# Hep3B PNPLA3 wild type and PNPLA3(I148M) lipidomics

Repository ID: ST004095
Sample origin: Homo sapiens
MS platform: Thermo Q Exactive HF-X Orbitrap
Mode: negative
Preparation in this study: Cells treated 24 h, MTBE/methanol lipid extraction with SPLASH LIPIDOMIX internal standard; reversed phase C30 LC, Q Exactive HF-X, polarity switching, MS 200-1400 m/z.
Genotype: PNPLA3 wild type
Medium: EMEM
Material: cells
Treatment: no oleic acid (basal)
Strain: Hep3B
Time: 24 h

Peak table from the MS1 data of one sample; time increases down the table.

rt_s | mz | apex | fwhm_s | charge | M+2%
1188 | 724.873 | 3.9e4 | 15 | - | -
1188 | 716.616 | 3.8e4 | 8 | - | -
1189 | 1294.125 | 1.1e5 | 5 | 1 | 42
1189 | 525.471 | 4.4e4 | 117 | - | -
1189 | 566.902 | 3.8e4 | 35 | - | -
1193 | 813.598 | 3.5e5 | 13 | - | -
1193 | 839.618 | 6.1e4 | 14 | - | -
1193 | 844.596 | 4.3e4 | 25 | - | -
1193 | 1095.852 | 4.1e4 | 27 | - | -
1194 | 794.632 | 6.5e4 | 12 | - | -
1196 | 621.475 | 4.0e4 | 13 | - | -
1197 | 1430.009 | 3.1e5 | 13 | 1 | 36
1197 | 248.887 | 1.4e5 | 15 | - | -
1197 | 608.607 | 7.1e4 | 45 | - | -
1197 | 273.980 | 5.9e4 | 34 | - | -
1197 | 297.059 | 4.5e4 | 29 | - | -
1197 | 1493.965 | 4.5e4 | 9 | 1 | -
1197 | 486.423 | 4.0e4 | 21 | - | -
1197 | 1561.951 | 3.8e4 | 10 | - | -
1197 | 572.854 | 3.7e4 | 14 | - | -
1198 | 1457.028 | 1.3e5 | 17 | - | -
1198 | 510.881 | 7.3e4 | 20 | - | -
1198 | 651.630 | 4.1e4 | 42 | - | -
1199 | 249.030 | 1.1e5 | 10 | - | -
1199 | 374.907 | 9.6e4 | 17 | - | -
1199 | 594.591 | 8.0e4 | 94 | - | -
1199 | 404.929 | 5.4e4 | 6 | - | -
1199 | 469.913 | 4.5e4 | 12 | - | -
1200 | 607.604 | 1.5e5 | 101 | - | -
1200 | 1377.978 | 7.4e4 | 11 | 1 | -
1200 | 529.471 | 4.1e4 | 13 | - | -
1200 | 376.903 | 4.1e4 | 28 | - | -
1201 | 1458.033 | 7.4e4 | 9 | - | -
1201 | 248.984 | 4.8e4 | 12 | - | -
1202 | 462.322 | 4.2e4 | 31 | - | -
1204 | 249.037 | 6.3e4 | 7 | - | -
1205 | 797.602 | 1.9e5 | 9 | 1 | 19
1205 | 814.601 | 1.8e5 | 11 | 1 | -
1205 | 859.587 | 1.7e5 | 10 | 1 | 24
1205 | 793.629 | 1.4e5 | 9 | 1 | -
1205 | 843.593 | 6.4e4 | 10 | - | -
1208 | 214.403 | 8.0e4 | 22 | - | -
1208 | 763.605 | 5.7e4 | 26 | - | -
1209 | 656.885 | 1.3e5 | 30 | - | -
1209 | 637.590 | 4.6e4 | 9 | - | -
1209 | 738.583 | 4.3e4 | 26 | - | -
1210 | 504.936 | 2.5e5 | 7 | - | -
1210 | 296.893 | 1.0e5 | 7 | - | -
1210 | 538.959 | 8.5e4 | 35 | - | -
1210 | 442.894 | 7.6e4 | 6 | - | -
1211 | 248.891 | 1.8e5 | 12 | - | -
1211 | 446.906 | 1.8e5 | 6 | - | -
1211 | 593.588 | 1.7e5 | 104 | - | -
1211 | 306.919 | 1.4e5 | 6 | - | -
1211 | 400.909 | 1.4e5 | 7 | - | -
1211 | 536.884 | 1.3e5 | 34 | - | -
1211 | 468.896 | 9.1e4 | 5 | - | -
1211 | 398.372 | 3.9e4 | 17 | - | -
1211 | 378.918 | 3.7e5 | 26 | - | -
1211 | 204.970 | 1.9e5 | 6 | - | -
1211 | 248.993 | 8.6e4 | 8 | - | -
1211 | 248.932 | 8.1e4 | 6 | - | -
1211 | 369.337 | 5.0e4 | 27 | - | -
1211 | 233.990 | 4.7e4 | 10 | - | -
1211 | 372.901 | 4.6e4 | 14 | - | -
1211 | 243.160 | 4.3e4 | 24 | - | -
1211 | 581.138 | 4.2e4 | 44 | - | -
1212 | 266.932 | 6.9e4 | 12 | - | -
1212 | 304.914 | 6.8e4 | 15 | - | -
1212 | 330.993 | 5.7e4 | 6 | - | -
1212 | 215.005 | 4.5e4 | 13 | - | -
1212 | 673.481 | 4.2e4 | 38 | - | -
1212 | 553.502 | 4.0e4 | 105 | - | -
1212 | 269.212 | 4.0e4 | 18 | - | -
1212 | 328.980 | 3.8e4 | 33 | - | -
1213 | 901.750 | 2.7e5 | 7 | 1 | 14
1213 | 226.966 | 2.6e5 | 11 | 1 | 18
1213 | 404.929 | 9.9e4 | 13 | - | -
1213 | 239.092 | 7.9e4 | 57 | - | -
1213 | 211.097 | 6.1e4 | 80 | - | -
1213 | 280.966 | 4.1e4 | 28 | - | -
1214 | 288.936 | 5.5e4 | 13 | - | -
1214 | 268.954 | 4.6e4 | 15 | - | -
1214 | 299.026 | 3.8e4 | 6 | - | -
1215 | 336.941 | 9.2e4 | 11 | - | -
1215 | 225.007 | 8.2e4 | 8 | - | -
1215 | 239.903 | 3.9e4 | 15 | - | -
1216 | 849.719 | 2.9e5 | 5 | 1 | 17
1216 | 285.909 | 5.4e4 | 13 | - | -
1216 | 207.102 | 4.3e4 | 6 | - | -
1217 | 927.766 | 9.4e4 | 5 | 1 | -
1217 | 210.969 | 4.3e4 | 13 | - | -
1217 | 776.544 | 3.7e4 | 5 | - | -
1217 | 225.897 | 3.7e4 | 16 | - | -
1218 | 248.948 | 2.5e5 | 14 | - | -
1218 | 362.941 | 1.5e5 | 14 | - | -
1218 | 248.988 | 9.0e4 | 17 | - | -
1218 | 317.951 | 7.8e4 | 16 | - | -
1218 | 359.071 | 7.4e4 | 19 | - | -
1218 | 248.927 | 7.2e4 | 12 | - | -
1218 | 429.150 | 6.9e4 | 12 | - | -
1218 | 356.144 | 4.3e4 | 12 | - | -
1219 | 249.033 | 2.4e5 | 12 | - | -
1219 | 248.980 | 1.2e5 | 16 | - | -
1219 | 348.954 | 1.2e5 | 27 | - | -
1219 | 248.984 | 7.2e4 | 18 | - | -
1219 | 357.011 | 7.1e4 | 16 | - | -
1219 | 328.903 | 5.1e4 | 13 | - | -
1219 | 462.880 | 4.3e4 | 22 | - | -
1219 | 439.888 | 4.0e4 | 30 | - | -
1219 | 316.958 | 3.8e4 | 19 | - | -
1220 | 334.997 | 1.8e5 | 21 | - | -
1220 | 332.922 | 1.3e5 | 34 | - | -
1220 | 248.936 | 7.8e4 | 10 | - | -
1220 | 300.902 | 5.0e4 | 16 | - | -
1220 | 400.909 | 1.7e5 | 24 | - | -
1220 | 248.884 | 1.4e5 | 9 | - | -
1220 | 248.941 | 9.7e4 | 22 | - | -
1220 | 386.939 | 6.5e4 | 22 | - | -
1220 | 265.951 | 5.4e4 | 6 | - | -
1220 | 1433.028 | 5.4e4 | 11 | - | -
1220 | 396.968 | 4.9e4 | 25 | - | -
1220 | 394.892 | 4.4e4 | 27 | - | -
1220 | 322.893 | 3.9e4 | 21 | - | -
1220 | 223.028 | 3.7e4 | 36 | - | -
1221 | 238.932 | 1.7e5 | 26 | - | -
1221 | 333.938 | 7.6e4 | 22 | - | -
1221 | 430.929 | 6.3e4 | 8 | - | -
1221 | 298.957 | 5.0e4 | 35 | - | -
1221 | 369.965 | 4.6e4 | 21 | - | -
1221 | 248.714 | 3.8e4 | 5 | - | -
1221 | 215.128 | 3.7e4 | 47 | - | -
1221 | 249.204 | 3.7e4 | 5 | - | -
1222 | 402.984 | 1.6e5 | 24 | - | -
1222 | 639.593 | 1.2e5 | 29 | - | -
1222 | 367.960 | 6.1e4 | 22 | - | -
1222 | 265.148 | 4.3e4 | 12 | - | -
1222 | 315.254 | 3.8e4 | 25 | - | -
1223 | 249.030 | 1.3e5 | 5 | - | -
1223 | 604.871 | 6.4e4 | 19 | - | -
1223 | 1432.022 | 6.0e4 | 13 | - | -
1223 | 506.981 | 4.9e4 | 8 | - | -
1223 | 720.589 | 4.0e4 | 8 | - | -
1223 | 751.717 | 3.8e4 | 6 | - | -
1224 | 588.897 | 1.5e5 | 21 | - | -
1224 | 296.893 | 9.9e4 | 21 | - | -
1224 | 736.585 | 7.6e4 | 21 | - | -
1224 | 715.613 | 5.9e4 | 21 | - | -
1224 | 566.902 | 3.9e4 | 20 | - | -
1225 | 569.514 | 8.3e4 | 24 | - | -
1225 | 762.602 | 7.9e4 | 19 | - | -
1225 | 471.404 | 5.7e4 | 28 | - | -
1225 | 860.590 | 4.5e4 | 6 | - | -
1225 | 243.160 | 3.8e4 | 31 | - | -
1226 | 528.470 | 1.7e5 | 27 | - | -
1226 | 597.546 | 6.0e4 | 22 | 1 | -
1226 | 453.926 | 4.2e4 | 24 | - | -
1226 | 460.943 | 3.8e4 | 17 | - | -
1226 | 815.605 | 3.7e4 | 5 | - | -
1227 | 713.620 | 7.2e4 | 23 | - | -
1227 | 410.951 | 7.1e4 | 21 | - | -
1227 | 488.893 | 5.4e4 | 17 | - | -
1227 | 392.956 | 4.1e4 | 12 | - | -
1227 | 540.905 | 3.8e4 | 18 | - | -
1227 | 390.881 | 3.8e4 | 10 | - | -
1228 | 521.913 | 3.0e5 | 21 | - | -
1228 | 514.893 | 1.4e5 | 22 | - | -
1228 | 280.898 | 7.1e4 | 22 | - | -
1228 | 469.913 | 5.4e4 | 16 | - | -
1228 | 498.916 | 4.1e4 | 14 | - | -
1229 | 374.906 | 1.3e5 | 22 | - | -
1229 | 436.949 | 9.1e4 | 23 | - | -
1229 | 376.903 | 4.9e4 | 14 | - | -
1229 | 436.877 | 4.3e4 | 20 | - | -
1229 | 468.896 | 1.1e5 | 21 | - | -
1229 | 464.955 | 4.9e4 | 23 | - | -
1229 | 504.865 | 4.1e4 | 19 | - | -
1230 | 446.906 | 2.2e5 | 24 | - | -
1230 | 274.977 | 2.2e5 | 22 | - | -
1230 | 249.034 | 1.9e5 | 17 | - | -
1230 | 306.919 | 1.8e5 | 24 | - | -
1230 | 442.894 | 1.1e5 | 21 | - | -
1230 | 582.880 | 7.5e4 | 20 | - | -
1230 | 401.925 | 6.0e4 | 20 | - | -
1230 | 226.971 | 3.8e4 | 9 | - | -
1231 | 504.936 | 3.5e5 | 21 | 1 | -
1231 | 536.884 | 1.8e5 | 24 | - | -
1231 | 500.438 | 1.2e5 | 25 | 1 | -
1231 | 470.972 | 1.2e5 | 22 | - | -
1231 | 584.533 | 1.0e5 | 25 | - | -
1231 | 457.388 | 8.4e4 | 26 | 1 | -
1231 | 273.980 | 7.6e4 | 20 | - | -
1231 | 308.916 | 7.2e4 | 8 | - | -
1231 | 435.894 | 6.3e4 | 17 | - | -
1231 | 352.988 | 4.4e4 | 23 | - | -
1231 | 285.031 | 4.2e4 | 13 | - | -
1231 | 640.911 | 4.2e4 | 16 | - | -
1231 | 557.502 | 4.0e4 | 20 | - | -
1232 | 622.622 | 7.3e4 | 57 | - | -
1232 | 472.917 | 4.7e4 | 33 | - | -
1232 | 503.935 | 4.0e4 | 19 | - | -
1232 | 546.926 | 3.8e4 | 17 | - | -
1233 | 556.880 | 6.1e4 | 20 | - | -
1233 | 462.323 | 4.2e4 | 20 | - | -
1234 | 859.587 | 9.9e4 | 9 | 1 | -
1234 | 667.624 | 8.6e4 | 23 | 1 | -
1234 | 578.869 | 7.2e4 | 9 | - | -
1234 | 724.873 | 5.3e4 | 14 | - | -
1234 | 364.879 | 4.7e4 | 19 | - | -
1234 | 674.934 | 4.6e4 | 19 | - | -
1234 | 761.605 | 4.5e4 | 13 | - | -
1234 | 646.856 | 3.9e4 | 6 | - | -
1235 | 797.602 | 1.2e5 | 9 | 1 | -
1235 | 793.628 | 8.1e4 | 8 | - | -
1235 | 606.947 | 6.3e4 | 19 | - | -
1235 | 295.952 | 4.8e4 | 20 | - | -
1236 | 813.597 | 2.4e5 | 10 | 1 | 11
1236 | 611.561 | 2.0e5 | 25 | - | -
1236 | 737.581 | 6.6e4 | 20 | 1 | -
1236 | 719.586 | 5.7e4 | 18 | 1 | -
1236 | 572.924 | 5.2e4 | 20 | - | -
1236 | 763.605 | 4.9e4 | 15 | - | -
1236 | 656.885 | 1.7e5 | 20 | 1 | -
1236 | 735.581 | 1.7e5 | 20 | - | -
1236 | 930.847 | 4.8e4 | 11 | - | -
1236 | 444.891 | 4.0e4 | 17 | - | -
1236 | 692.855 | 4.0e4 | 8 | - | -
1237 | 932.864 | 8.3e4 | 5 | 1 | -
1237 | 510.881 | 7.0e4 | 20 | - | -
1237 | 522.915 | 7.0e4 | 20 | - | -
1237 | 695.654 | 6.6e4 | 25 | 1 | -
1237 | 956.863 | 5.6e4 | 4 | 1 | -
1237 | 216.981 | 4.9e4 | 12 | - | -
1238 | 958.880 | 1.5e5 | 5 | 1 | -
1238 | 621.619 | 1.5e5 | 100 | - | -
1238 | 538.959 | 1.0e5 | 22 | - | -
1238 | 672.859 | 4.8e4 | 11 | - | -
1238 | 532.942 | 4.3e4 | 14 | - | -
1239 | 635.635 | 1.2e5 | 95 | 1 | -
1239 | 714.623 | 4.4e4 | 23 | - | -
1240 | 248.975 | 1.5e5 | 11 | - | -
1241 | 429.151 | 6.6e4 | 11 | - | -
1242 | 953.781 | 7.8e4 | 4 | - | -
1244 | 226.966 | 2.2e5 | 12 | 1 | -
1244 | 404.929 | 1.1e5 | 11 | - | -
1244 | 225.007 | 1.0e5 | 9 | - | -
1244 | 893.737 | 6.1e4 | 6 | 1 | -
1244 | 927.766 | 4.5e4 | 4 | - | -
1244 | 299.026 | 4.3e4 | 11 | - | -
1244 | 257.052 | 3.8e4 | 9 | - | -
1245 | 336.941 | 9.8e4 | 11 | - | -
1245 | 215.004 | 7.0e4 | 9 | - | -
1245 | 268.954 | 5.2e4 | 9 | - | -
1245 | 242.176 | 5.1e4 | 189 | - | -
1245 | 956.801 | 4.1e4 | 4 | - | -
1245 | 224.999 | 3.7e4 | 47 | - | -
1246 | 225.897 | 4.7e4 | 27 | - | -
1246 | 228.963 | 4.6e4 | 12 | - | -
1246 | 867.721 | 3.9e4 | 4 | - | -
1247 | 851.735 | 1.3e5 | 4 | - | -
1248 | 265.937 | 3.9e4 | 8 | - | -
1249 | 248.888 | 2.3e5 | 13 | - | -
1249 | 248.975 | 2.1e5 | 15 | - | -
1249 | 248.936 | 7.8e4 | 6 | - | -
1249 | 371.901 | 7.0e4 | 10 | - | -
1249 | 266.932 | 6.0e4 | 9 | - | -
1249 | 299.259 | 3.7e4 | 37 | - | -
1250 | 248.945 | 2.8e5 | 17 | - | -
1250 | 248.948 | 2.3e5 | 16 | - | -
1250 | 204.970 | 1.8e5 | 16 | - | -
1250 | 214.407 | 9.2e4 | 6 | - | -
1250 | 248.941 | 8.9e4 | 15 | - | -
1250 | 221.878 | 7.8e4 | 16 | - | -
1250 | 248.928 | 6.2e4 | 17 | - | -
1250 | 430.928 | 5.1e4 | 16 | - | -
1250 | 297.243 | 4.3e4 | 22 | - | -
1250 | 239.129 | 3.8e4 | 44 | - | -
1250 | 317.965 | 3.8e4 | 9 | - | -
1251 | 536.884 | 1.8e5 | 23 | - | -
1251 | 400.909 | 1.4e5 | 26 | - | -
1251 | 348.954 | 9.5e4 | 16 | - | -
1251 | 471.404 | 6.5e4 | 30 | - | -
1251 | 650.654 | 6.4e4 | 62 | - | -
1251 | 368.889 | 6.3e4 | 13 | - | -
1251 | 464.955 | 5.1e4 | 17 | - | -
1251 | 280.967 | 4.8e4 | 15 | - | -
1252 | 504.936 | 3.0e5 | 21 | - | -
1252 | 470.972 | 1.2e5 | 22 | - | -
1252 | 612.564 | 8.7e4 | 25 | - | -
1252 | 376.904 | 5.4e4 | 15 | - | -
1252 | 664.670 | 4.9e4 | 37 | - | -
1252 | 488.893 | 4.6e4 | 14 | - | -
1252 | 418.959 | 4.4e4 | 13 | - | -
1252 | 776.546 | 3.9e4 | 14 | - | -
1253 | 274.977 | 2.1e5 | 23 | - | -
1253 | 538.959 | 1.2e5 | 20 | - | -
1253 | 401.925 | 5.5e4 | 21 | - | -
1253 | 720.732 | 4.0e4 | 17 | - | -
1253 | 330.036 | 4.0e4 | 17 | - | -
1253 | 624.868 | 5.9e4 | 17 | - | -
1253 | 556.880 | 5.9e4 | 17 | - | -
1253 | 604.872 | 5.8e4 | 18 | - | -
1253 | 572.925 | 5.7e4 | 18 | - | -
1253 | 392.956 | 4.8e4 | 20 | - | -
1253 | 460.943 | 4.2e4 | 15 | - | -
1253 | 326.187 | 3.9e4 | 8 | - | -
1254 | 588.898 | 1.7e5 | 19 | - | -
1254 | 672.859 | 7.0e4 | 6 | - | -
1254 | 240.928 | 4.5e4 | 15 | - | -
1254 | 444.891 | 4.2e4 | 19 | - | -
1255 | 374.906 | 1.5e5 | 21 | - | -
1255 | 582.880 | 8.4e4 | 18 | - | -
1255 | 578.869 | 6.6e4 | 18 | - | -
1255 | 472.917 | 4.1e4 | 18 | - | -
1255 | 792.860 | 4.0e4 | 6 | - | -
1255 | 542.486 | 3.9e4 | 26 | - | -
1256 | 442.894 | 1.1e5 | 21 | - | -
1256 | 333.938 | 8.4e4 | 22 | - | -
1256 | 510.881 | 7.6e4 | 19 | - | -
1256 | 453.926 | 4.7e4 | 16 | - | -
1256 | 566.901 | 4.5e4 | 18 | - | -
1256 | 248.713 | 4.0e4 | 17 | - | -
1256 | 587.471 | 4.0e4 | 16 | 1 | -
1256 | 242.921 | 3.8e4 | 8 | - | -
1257 | 500.439 | 1.2e5 | 57 | - | -
1257 | 468.896 | 1.1e5 | 15 | - | -
1257 | 296.893 | 9.4e4 | 22 | - | -
1257 | 367.961 | 6.7e4 | 21 | - | -
1258 | 584.533 | 1.1e5 | 28 | - | -
1258 | 541.483 | 9.0e4 | 20 | - | -
1258 | 407.169 | 6.5e4 | 16 | - | -
1258 | 498.916 | 4.3e4 | 12 | 2 | -
1258 | 946.881 | 3.8e4 | 8 | - | -
1259 | 385.939 | 2.6e5 | 24 | 1 | -
1259 | 306.919 | 1.9e5 | 16 | - | -
1259 | 514.893 | 1.3e5 | 21 | - | -
1259 | 227.981 | 7.1e4 | 17 | - | -
1259 | 410.951 | 6.8e4 | 20 | - | -
1259 | 606.947 | 6.5e4 | 18 | - | -
1259 | 295.951 | 4.5e4 | 21 | - | -
1259 | 436.877 | 4.3e4 | 13 | - | -
1259 | 637.590 | 4.0e4 | 14 | - | -
1260 | 639.593 | 1.3e5 | 26 | - | -
1260 | 248.892 | 1.2e5 | 7 | - | -
1260 | 485.420 | 1.0e5 | 27 | - | -
1260 | 436.949 | 9.6e4 | 23 | - | -
1260 | 280.898 | 7.4e4 | 21 | - | -
1260 | 352.988 | 5.1e4 | 15 | - | -
1260 | 625.577 | 4.6e4 | 15 | - | -
1260 | 297.059 | 4.5e4 | 25 | - | -
1260 | 396.968 | 4.2e4 | 35 | - | -
1260 | 532.942 | 3.9e4 | 20 | - | -
1261 | 656.885 | 1.9e5 | 20 | - | -
1261 | 667.624 | 1.0e5 | 23 | - | -
1261 | 737.581 | 6.7e4 | 18 | - | -
1261 | 1012.874 | 3.8e4 | 20 | - | -
1261 | 646.856 | 3.8e4 | 14 | - | -
1261 | 581.138 | 3.7e4 | 52 | - | -
1261 | 430.069 | 8.3e4 | 32 | - | -
1261 | 364.880 | 5.7e4 | 19 | - | -
1261 | 724.873 | 4.6e4 | 15 | - | -
1263 | 813.598 | 2.9e5 | 10 | 1 | 20
1263 | 762.601 | 1.0e5 | 12 | 1 | -
1263 | 958.882 | 6.1e4 | 5 | 1 | -
1263 | 839.618 | 5.1e4 | 10 | - | -
1264 | 797.602 | 1.7e5 | 6 | 1 | -
1264 | 735.581 | 1.6e5 | 19 | 1 | -
1264 | 859.587 | 1.4e5 | 8 | 1 | 21
1264 | 793.629 | 9.5e4 | 9 | 1 | -
1265 | 715.613 | 5.7e4 | 19 | - | -
1265 | 719.586 | 5.6e4 | 8 | - | -
1265 | 843.592 | 5.3e4 | 9 | - | -
1265 | 792.860 | 3.9e4 | 6 | - | -
1265 | 649.510 | 3.8e4 | 5 | - | -
1266 | 369.337 | 3.9e4 | 15 | - | -
1266 | 513.433 | 3.7e4 | 28 | - | -
1267 | 611.562 | 1.9e5 | 26 | - | -
1267 | 277.144 | 4.2e4 | 23 | - | -
1267 | 506.982 | 4.0e4 | 23 | - | -
1267 | 546.926 | 3.8e4 | 17 | - | -
1268 | 522.914 | 7.8e4 | 20 | - | -
1268 | 640.595 | 7.3e4 | 23 | - | -
1268 | 932.865 | 7.1e4 | 4 | 1 | -
1268 | 435.894 | 6.0e4 | 19 | - | -
1268 | 273.980 | 6.0e4 | 21 | - | -
1268 | 231.985 | 5.4e4 | 36 | - | -
1268 | 514.454 | 4.3e4 | 30 | - | -
1269 | 556.501 | 1.4e5 | 30 | - | -
1269 | 957.812 | 6.9e4 | 5 | 1 | -
1269 | 250.116 | 5.1e4 | 7 | - | -
1269 | 668.626 | 5.0e4 | 26 | - | -
1269 | 300.902 | 4.1e4 | 10 | - | -
1269 | 247.812 | 3.9e4 | 7 | - | -
1269 | 318.952 | 3.7e4 | 15 | - | -
1269 | 250.964 | 3.4e5 | 13 | - | -
1269 | 286.027 | 1.8e5 | 56 | - | -
1269 | 247.820 | 1.2e5 | 6 | - | -
1269 | 214.404 | 9.2e4 | 28 | - | -
1269 | 221.878 | 8.5e4 | 16 | - | -
1269 | 960.896 | 7.3e4 | 10 | 1 | -
